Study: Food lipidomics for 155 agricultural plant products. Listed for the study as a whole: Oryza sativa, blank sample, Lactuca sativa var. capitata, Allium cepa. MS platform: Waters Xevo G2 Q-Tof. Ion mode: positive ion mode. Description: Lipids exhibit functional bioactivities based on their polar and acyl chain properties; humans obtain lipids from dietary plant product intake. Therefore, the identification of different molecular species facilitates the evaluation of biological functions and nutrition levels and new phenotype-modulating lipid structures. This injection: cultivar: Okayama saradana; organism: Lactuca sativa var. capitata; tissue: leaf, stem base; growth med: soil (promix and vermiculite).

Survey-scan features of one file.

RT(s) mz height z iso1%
760 391.270 8.3e2 - -
760 188.963 5.3e2 - -
761 391.290 6.4e2 - -
761 241.201 4.4e2 - -
761 129.104 3.3e2 - -
761 170.132 7.4e2 - -
761 712.507 4.3e2 - -
761 167.030 3.6e2 - -
761 715.514 5.0e2 - -
761 158.154 3.3e2 - -
761 118.087 4.6e2 - -
761 692.504 4.1e2 - -
762 690.508 1.1e3 - -
762 190.957 7.9e2 - -
763 712.490 8.5e2 1 64
763 188.958 8.2e2 - -
763 688.492 6.9e2 - -
763 391.284 7.2e2 1 27
763 719.455 4.0e2 1 44
763 170.129 9.3e2 - -
763 149.022 4.1e2 - -
764 690.504 1.3e3 - -
764 714.506 1.2e3 1 63
764 188.954 7.7e2 - -
764 695.450 5.2e2 - -
764 713.507 4.8e2 - -
764 696.463 3.3e2 - -
764 690.510 1.2e3 1 47
764 125.106 4.3e2 - -
765 188.962 6.6e2 - -
765 171.151 4.6e2 - -
765 688.499 5.4e2 - -
765 673.476 4.0e2 - -
765 697.475 3.6e2 - -
765 692.537 3.6e2 - -
766 149.932 1.1e3 - -
766 147.932 1.4e3 - -
766 712.496 1.1e3 - -
766 149.026 4.9e2 - -
766 695.462 6.5e2 - -
766 118.085 4.6e2 - -
767 118.088 5.0e2 - -
767 691.517 7.1e2 1 46
767 139.126 4.4e2 - -
767 673.451 3.2e2 - -
767 696.445 3.2e2 - -
768 188.960 9.1e2 - -
768 111.090 8.6e2 - -
768 713.501 5.1e2 - -
768 712.488 1.2e3 - -
769 714.504 1.3e3 - -
769 190.960 6.7e2 - -
769 241.203 3.8e2 - -
770 125.106 3.0e2 - -
770 691.512 4.4e2 - -
770 149.020 3.0e2 - -
771 171.149 3.6e2 - -
771 715.502 3.6e2 - -
771 575.498 6.0e2 - -
771 716.519 5.3e2 - -
771 391.284 3.9e2 - -
771 715.520 5.6e2 - -
771 118.086 4.4e2 - -
773 688.481 5.1e2 1 43
773 111.092 3.3e2 - -
773 170.131 8.4e2 - -
773 697.466 5.3e2 - -
773 200.060 4.8e2 - -
773 688.490 4.6e2 1 48
773 692.504 3.0e2 - -
774 1270.696 4.4e2 - -
774 149.023 4.2e2 - -
775 715.507 4.6e2 - -
775 169.137 3.7e2 - -
776 712.492 3.9e2 - -
776 714.508 1.0e3 - -
776 190.960 7.5e2 - -
777 186.044 4.8e2 - -
777 188.956 4.4e2 - -
777 712.502 4.3e2 - -
777 144.982 3.0e2 - -
777 713.494 3.3e2 - -
778 147.929 5.2e2 - -
778 144.988 8.0e2 - -
778 716.515 4.6e2 - -
778 690.515 5.3e2 1 67
778 1276.065 3.3e2 - -
778 713.482 3.2e2 - -
779 186.045 5.4e2 - -
779 129.106 6.6e2 - -
779 167.012 4.3e2 - -
780 715.509 4.9e2 - -
780 1271.039 4.0e2 - -
780 712.485 6.0e2 - -
781 170.130 6.1e2 - -
781 118.086 3.7e2 - -
782 1275.686 3.2e2 - -
782 1276.037 2.9e2 - -
782 188.956 6.1e2 - -
782 200.061 5.6e2 - -
